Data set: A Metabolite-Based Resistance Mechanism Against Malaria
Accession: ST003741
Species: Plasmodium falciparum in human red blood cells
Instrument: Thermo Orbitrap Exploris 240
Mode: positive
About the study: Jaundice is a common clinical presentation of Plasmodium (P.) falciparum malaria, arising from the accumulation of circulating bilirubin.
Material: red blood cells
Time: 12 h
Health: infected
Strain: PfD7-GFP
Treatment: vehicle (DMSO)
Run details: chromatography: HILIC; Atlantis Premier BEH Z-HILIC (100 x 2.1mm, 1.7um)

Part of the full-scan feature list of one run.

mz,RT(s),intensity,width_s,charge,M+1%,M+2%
721.0479,865,9.2e4,12,-,-,-
798.6318,865,8.3e4,11,-,-,-
73.9004,865,7.5e4,6,-,-,-
801.3129,865,6.7e4,6,-,-,-
779.3343,865,6.5e4,8,-,-,-
687.0812,866,2.4e5,9,-,-,-
798.1577,866,2.1e5,15,-,-,-
887.4074,866,1.6e5,9,-,-,-
839.6094,866,1.6e5,18,-,-,-
891.5859,866,1.4e5,14,-,-,-
891.5268,866,1.3e5,44,-,-,-
846.8314,866,1.2e5,13,-,-,-
896.3489,866,1.2e5,18,-,-,-
885.5208,866,1.1e5,6,-,-,-
885.4640,866,1.1e5,22,-,-,-
839.3866,866,1.0e5,16,-,-,-
795.1065,866,9.4e4,6,-,-,-
849.0518,866,8.7e4,8,-,-,-
837.4407,866,8.3e4,8,-,-,-
882.4638,866,7.9e4,6,-,-,-
765.2529,866,7.1e4,5,-,-,-
837.1623,867,1.3e5,7,-,-,-
846.6087,867,1.2e5,15,-,-,-
261.0366,867,1.0e5,18,-,-,-
779.6084,867,9.9e4,7,-,-,-
798.6853,867,9.8e4,10,-,-,-
839.9431,867,9.2e4,14,-,-,-
234.1444,868,2.3e5,6,-,-,-
846.6641,868,1.7e5,32,-,-,-
844.7186,868,1.6e5,10,-,-,-
839.1647,868,1.5e5,34,-,-,-
800.2612,868,1.3e5,15,-,-,-
894.5275,868,9.6e4,8,-,-,-
798.9440,868,9.6e4,8,-,-,-
894.5820,868,9.1e4,12,-,-,-
723.1909,868,7.6e4,6,-,-,-
796.7360,869,2.3e5,13,-,-,-
840.8885,869,2.1e5,17,-,-,-
759.6520,869,2.0e5,6,-,-,-
850.5031,869,1.8e5,9,-,-,-
797.6332,869,1.7e5,19,-,-,-
882.5199,869,1.3e5,12,-,-,-
124.0390,869,1.2e5,53,-,-,-
794.3137,869,1.0e5,14,-,-,-
98.9810,869,7.4e4,13,-,-,-
889.8220,869,3.0e5,4,-,-,-
888.2906,869,2.6e5,10,-,-,-
846.5541,869,2.1e5,11,-,-,-
842.2216,869,1.6e5,14,-,-,-
837.2189,869,1.6e5,27,-,-,-
846.9429,869,1.4e5,12,-,-,-
885.6861,869,1.3e5,18,-,-,-
855.8355,869,1.1e5,6,-,-,-
756.3991,869,9.2e4,11,-,-,-
795.4198,869,8.2e4,9,-,-,-
794.7357,870,2.3e5,11,-,-,-
837.9401,870,2.2e5,19,-,-,-
798.3688,870,1.8e5,26,-,-,-
889.5868,870,1.7e5,18,-,-,-
723.3349,870,1.6e5,21,-,-,-
794.4710,870,1.4e5,18,-,-,-
844.7735,870,1.3e5,6,-,-,-
225.0154,870,7.5e4,21,-,-,-
893.6987,870,7.4e4,6,-,-,-
893.4117,871,2.4e5,12,-,-,-
896.4674,871,2.2e5,7,-,-,-
843.9999,871,1.7e5,12,-,-,-
331.1470,871,1.6e5,10,-,-,-
892.2933,871,1.5e5,17,-,-,-
844.5521,871,1.4e5,20,-,-,-
894.2904,871,1.3e5,6,-,-,-
799.8928,871,1.1e5,12,-,-,-
590.8137,871,8.0e4,14,-,-,-
897.7601,871,6.3e4,12,-,-,-
278.0631,871,6.1e4,18,-,-,-
893.4704,872,2.3e5,6,-,-,-
839.2223,872,1.5e5,32,3,105,-
794.9457,872,1.5e5,18,-,-,-
890.1751,872,1.4e5,9,-,-,-
891.5821,872,1.2e5,12,-,-,-
837.3867,872,1.0e5,8,-,-,-
896.8176,872,1.0e5,6,-,-,-
795.1557,872,9.3e4,18,-,-,-
843.4431,873,3.5e5,4,-,-,-
797.6845,873,2.6e5,8,-,-,-
896.6431,873,2.0e5,9,-,-,-
799.6327,873,1.9e5,21,-,-,-
890.1155,873,1.7e5,13,-,-,-
839.2777,873,1.5e5,14,-,-,-
837.2759,873,1.5e5,15,-,-,-
844.3847,873,1.4e5,6,-,-,-
887.8786,873,1.3e5,7,-,-,-
887.2908,873,1.3e5,24,-,-,-
839.6657,873,1.3e5,10,-,-,-
794.2067,873,1.3e5,16,-,-,-
798.5261,873,1.2e5,7,-,-,-
805.6891,873,8.8e4,6,-,-,-
897.0524,873,8.7e4,6,-,-,-
845.6649,873,7.4e4,9,-,-,-
344.2272,873,7.0e4,27,-,-,-
896.7037,874,2.2e5,9,-,-,-
838.7203,874,1.7e5,18,3,86,-
891.7053,874,1.6e5,25,-,-,-
838.5532,874,1.4e5,24,2,102,-
765.4539,874,1.3e5,7,-,-,-
721.5728,874,1.2e5,6,-,-,-
855.7238,874,1.2e5,11,-,-,-
721.3833,875,3.5e5,6,-,-,-
796.2625,875,3.3e5,5,-,-,-
891.9982,875,2.9e5,9,-,-,-
846.8868,875,2.4e5,7,-,-,-
800.4206,875,1.9e5,6,-,-,-
885.7423,875,1.7e5,6,-,-,-
779.5176,875,1.5e5,12,-,-,-
793.9442,875,1.4e5,31,-,-,-
756.4488,875,1.4e5,15,-,-,-
844.1621,875,1.3e5,10,-,-,-
837.9972,875,1.1e5,19,-,-,-
843.1655,875,1.1e5,24,-,-,-
895.5246,875,1.1e5,7,-,-,-
893.9954,876,2.0e5,5,-,-,-
888.4089,876,1.5e5,11,-,-,-
795.4734,876,1.4e5,22,-,-,-
797.8422,876,1.2e5,28,-,-,-
796.6845,876,1.2e5,11,-,-,-
886.5268,876,1.1e5,15,-,-,-
893.5875,876,1.1e5,7,-,-,-
855.8925,876,7.9e4,7,-,-,-
889.7044,877,3.0e5,5,-,-,-
893.1156,877,3.0e5,9,-,-,-
846.7752,877,2.6e5,6,-,-,-
840.2206,877,2.2e5,5,-,-,-
896.5261,877,1.9e5,10,-,-,-
797.7893,877,1.6e5,23,-,-,-
837.7774,877,1.6e5,12,-,-,-
892.8204,877,1.5e5,17,-,-,-
839.7772,877,1.4e5,15,-,-,-
756.4992,877,1.4e5,9,-,-,-
858.2816,877,1.3e5,11,-,-,-
887.1141,877,1.2e5,17,-,-,-
888.8817,877,1.1e5,8,-,-,-
760.2971,877,1.0e5,8,-,-,-
848.1649,877,8.5e4,7,-,-,-
98.9679,877,7.3e4,13,-,-,-
98.9744,877,6.9e4,12,-,-,-
891.2356,878,3.8e5,7,-,-,-
844.2194,878,2.3e5,16,-,-,-
842.7769,878,2.2e5,22,-,-,-
840.7776,878,2.2e5,15,-,-,-
796.0519,878,2.0e5,12,-,-,-
892.1154,878,2.0e5,12,-,-,-
800.1543,878,1.5e5,16,-,-,-
888.9397,878,1.3e5,7,-,-,-
888.9971,878,1.1e5,18,-,-,-
896.7648,878,9.7e4,6,-,-,-
887.7001,878,7.0e4,5,-,-,-
234.1808,879,1.9e5,7,-,-,-
894.4082,879,1.8e5,11,-,-,-
842.9435,879,1.7e5,6,-,-,-
844.2735,879,1.7e5,22,-,-,-
723.2880,879,1.6e5,36,-,-,-
844.8304,879,1.6e5,11,-,-,-
757.7027,879,1.3e5,16,-,-,-
887.9395,879,1.1e5,15,-,-,-
839.8319,879,9.7e4,7,3,109,-
886.6487,879,9.3e4,12,-,-,-
848.7783,879,9.0e4,8,-,-,-
886.3522,879,8.6e4,9,-,-,-
190.1256,879,7.2e4,17,-,-,-
721.2876,880,4.6e5,6,-,-,-
888.1146,880,1.9e5,17,-,-,-
798.9449,880,1.7e5,17,-,-,-
894.4670,880,1.5e5,8,-,-,-
798.7354,880,1.4e5,9,-,-,-
794.5246,880,1.3e5,18,-,-,-
837.8309,880,1.1e5,10,-,-,-
896.3485,880,1.1e5,7,-,-,-
849.1656,880,1.0e5,9,-,-,-
843.0548,880,1.0e5,9,-,-,-
838.3872,880,9.9e4,12,-,-,-
837.3859,880,8.7e4,11,-,-,-
889.2930,880,8.2e4,13,-,-,-
88.5796,880,7.7e4,6,-,-,-
688.5007,880,7.6e4,7,-,-,-
842.8885,881,1.8e5,19,-,-,-
794.0505,881,1.4e5,7,-,-,-
800.3675,881,1.4e5,5,-,-,-
838.4449,881,1.1e5,6,-,-,-
234.1445,881,7.9e4,5,-,-,-
892.0569,882,3.5e5,6,-,-,-
794.6822,882,2.1e5,17,-,-,-
799.9980,882,1.6e5,6,-,-,-
850.6136,882,1.1e5,10,-,-,-
802.3132,882,9.1e4,6,-,-,-
890.2335,882,8.9e4,7,-,-,-
850.3352,882,2.0e5,9,-,-,-
723.1914,882,1.7e5,14,-,-,-
885.6314,882,1.7e5,18,-,-,-
889.5273,882,1.6e5,22,-,-,-
800.1011,882,1.6e5,6,-,-,-
